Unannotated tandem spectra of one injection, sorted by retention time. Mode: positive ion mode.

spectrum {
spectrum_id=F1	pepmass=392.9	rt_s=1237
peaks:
148.8 / 9970
149.9 / 4938
150.8 / 1234
166.6 / 4475
167.7 / 2335
260.0 / 1457
261.3 / 4592
278.7 / 7211
279.7 / 9999
280.6 / 2202
}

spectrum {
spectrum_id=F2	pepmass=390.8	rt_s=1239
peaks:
112.6 / 460
148.9 / 9999
162.9 / 1022
166.0 / 116
166.7 / 5634
180.6 / 884
258.5 / 131
259.8 / 684
260.5 / 2038
278.6 / 8861
}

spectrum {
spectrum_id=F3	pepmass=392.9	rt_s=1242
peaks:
148.9 / 8251
149.9 / 6650
166.6 / 3042
167.7 / 2524
259.7 / 1332
260.5 / 1621
261.3 / 5082
278.7 / 3806
279.7 / 9999
280.7 / 1577
}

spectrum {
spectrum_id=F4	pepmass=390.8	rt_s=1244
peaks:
112.4 / 388
148.9 / 9999
149.6 / 132
162.9 / 943
166.6 / 5673
180.6 / 893
259.1 / 250
259.8 / 330
260.4 / 2575
278.6 / 8295
}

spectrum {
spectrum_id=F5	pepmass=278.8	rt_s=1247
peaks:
83.6 / 371
114.1 / 389
115.7 / 792
148.8 / 6957
162.9 / 247
166.6 / 9999
204.6 / 1070
236.0 / 335
260.6 / 1203
279.0 / 9003
}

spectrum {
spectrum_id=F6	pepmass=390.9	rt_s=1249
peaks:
111.9 / 171
112.6 / 249
148.9 / 9999
162.9 / 679
166.7 / 5541
180.6 / 776
258.7 / 159
260.3 / 1855
277.7 / 278
278.7 / 8095
}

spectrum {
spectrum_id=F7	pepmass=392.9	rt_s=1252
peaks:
148.9 / 8544
149.9 / 5639
166.6 / 4631
167.7 / 2403
259.9 / 1925
260.6 / 984
261.4 / 3811
278.7 / 5454
279.7 / 9999
280.7 / 1487
}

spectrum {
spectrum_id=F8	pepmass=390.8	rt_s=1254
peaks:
112.7 / 423
148.9 / 9999
162.9 / 672
166.6 / 5600
180.0 / 130
180.7 / 826
258.7 / 113
259.4 / 296
260.4 / 1726
278.7 / 8510
}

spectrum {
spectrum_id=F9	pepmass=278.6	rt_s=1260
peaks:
115.6 / 744
148.9 / 2052
164.2 / 928
165.8 / 768
166.6 / 9999
181.1 / 809
193.9 / 434
236.9 / 710
249.1 / 768
261.0 / 933
}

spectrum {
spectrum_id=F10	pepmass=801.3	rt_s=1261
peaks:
298.7 / 3318
393.0 / 2096
440.6 / 1745
457.1 / 8183
541.9 / 6835
591.6 / 2101
656.6 / 4279
791.5 / 3435
799.3 / 4033
801.3 / 9999
}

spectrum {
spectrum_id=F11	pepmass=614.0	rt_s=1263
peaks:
377.3 / 2809
378.4 / 1988
386.6 / 2528
431.8 / 5309
433.3 / 9999
434.7 / 1794
526.3 / 1793
558.0 / 2239
574.9 / 4237
614.0 / 9621
}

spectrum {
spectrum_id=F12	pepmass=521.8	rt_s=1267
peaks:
297.4 / 601
300.4 / 1461
314.3 / 936
350.8 / 1061
365.4 / 909
391.7 / 806
395.5 / 2136
409.6 / 9999
462.8 / 582
522.1 / 1404
}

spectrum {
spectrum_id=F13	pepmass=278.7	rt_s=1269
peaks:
115.5 / 915
148.8 / 3346
163.1 / 597
166.6 / 9999
180.6 / 795
204.8 / 570
237.1 / 1372
241.9 / 774
260.1 / 998
279.0 / 8990
}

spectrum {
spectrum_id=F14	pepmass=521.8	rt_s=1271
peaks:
297.7 / 537
299.3 / 650
300.4 / 470
350.4 / 1152
355.8 / 643
383.0 / 460
395.4 / 1562
409.5 / 9999
493.5 / 763
499.5 / 679
}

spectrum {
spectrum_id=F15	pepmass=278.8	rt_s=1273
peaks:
111.7 / 248
112.5 / 269
148.9 / 3314
166.5 / 9999
198.4 / 839
204.8 / 324
243.0 / 335
247.6 / 637
260.8 / 838
279.0 / 6304
}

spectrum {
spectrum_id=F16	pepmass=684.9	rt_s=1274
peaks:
298.6 / 393
354.8 / 1376
358.5 / 1697
359.5 / 631
372.4 / 734
386.0 / 373
428.7 / 9999
429.8 / 1621
444.7 / 462
460.5 / 649
}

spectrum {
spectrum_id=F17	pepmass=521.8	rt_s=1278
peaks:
255.1 / 815
297.5 / 2178
333.6 / 953
337.2 / 499
365.3 / 1739
394.5 / 906
395.7 / 1047
408.9 / 2563
409.7 / 9999
415.2 / 934
}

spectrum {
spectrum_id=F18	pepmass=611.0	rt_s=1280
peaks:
298.4 / 9870
323.9 / 2020
355.0 / 4464
356.0 / 4505
372.6 / 9999
387.4 / 7324
453.6 / 4230
492.2 / 4531
530.7 / 6030
611.3 / 4417
}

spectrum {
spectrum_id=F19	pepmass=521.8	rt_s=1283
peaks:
285.5 / 1183
298.6 / 1622
300.7 / 1216
333.6 / 1351
395.4 / 2761
408.9 / 3430
409.6 / 9999
418.0 / 1210
448.3 / 1236
465.3 / 1350
}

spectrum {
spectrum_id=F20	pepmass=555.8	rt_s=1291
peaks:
243.9 / 9999
264.6 / 5741
283.0 / 1606
325.5 / 3639
326.2 / 1734
327.3 / 2619
382.9 / 9442
390.7 / 3495
482.5 / 6079
500.1 / 9571
}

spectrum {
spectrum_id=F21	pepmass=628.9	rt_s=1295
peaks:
382.9 / 3015
460.8 / 6544
492.5 / 1927
549.2 / 3384
584.2 / 7096
597.3 / 5850
609.8 / 5948
611.1 / 5593
612.1 / 1997
628.9 / 9999
}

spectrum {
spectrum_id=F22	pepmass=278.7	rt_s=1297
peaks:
148.9 / 5464
166.6 / 9999
204.2 / 303
204.9 / 332
209.9 / 477
232.7 / 858
246.0 / 333
258.5 / 527
260.9 / 1676
278.9 / 4485
}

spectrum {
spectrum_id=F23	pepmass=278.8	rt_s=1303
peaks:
149.1 / 2574
161.6 / 1381
166.7 / 9999
204.5 / 729
232.6 / 650
242.2 / 552
243.2 / 672
250.8 / 974
262.0 / 846
279.0 / 5321
}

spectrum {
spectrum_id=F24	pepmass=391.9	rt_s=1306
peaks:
112.4 / 519
148.9 / 8276
162.8 / 890
166.0 / 170
166.6 / 3874
180.5 / 632
258.9 / 245
259.8 / 1276
260.5 / 3872
278.6 / 9999
}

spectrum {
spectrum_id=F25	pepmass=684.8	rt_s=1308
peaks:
354.8 / 1297
358.4 / 1774
359.4 / 425
372.3 / 394
386.6 / 390
428.8 / 9999
429.8 / 756
444.7 / 353
460.5 / 1062
666.6 / 347
}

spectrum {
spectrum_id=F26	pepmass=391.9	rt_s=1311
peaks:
111.8 / 136
112.6 / 433
148.9 / 7333
162.8 / 586
166.6 / 3545
180.7 / 736
259.3 / 549
260.4 / 5502
278.6 / 9999
279.7 / 138
}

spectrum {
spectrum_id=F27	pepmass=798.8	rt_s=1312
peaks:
619.0 / 6562
658.9 / 2724
677.5 / 3977
683.6 / 2284
762.8 / 478
766.3 / 1285
778.2 / 9999
787.0 / 2378
798.5 / 2438
}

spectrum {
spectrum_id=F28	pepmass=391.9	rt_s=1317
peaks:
112.6 / 490
148.9 / 7045
162.9 / 807
166.7 / 2903
180.6 / 676
258.3 / 176
259.4 / 446
260.4 / 4714
277.9 / 469
278.7 / 9999
}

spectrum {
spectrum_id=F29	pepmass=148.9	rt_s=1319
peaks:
85.7 / 1921
99.9 / 241
100.6 / 964
104.7 / 121
106.4 / 222
116.5 / 213
121.9 / 781
129.8 / 141
130.7 / 202
148.9 / 9999
}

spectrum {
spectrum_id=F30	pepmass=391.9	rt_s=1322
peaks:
112.6 / 488
148.9 / 6816
162.8 / 734
166.7 / 4047
180.6 / 614
258.3 / 156
259.4 / 726
260.4 / 4560
276.8 / 187
278.6 / 9999
}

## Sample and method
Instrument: LCQ Advantage
Sample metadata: treatment: taurolithocholic acid (TLCA); run type: medium control
Project: Biofilm inhibitor taurolithocholic acid alters colony morphology, specialized metabolism, and virulence of Pseudomonas aeruginosa
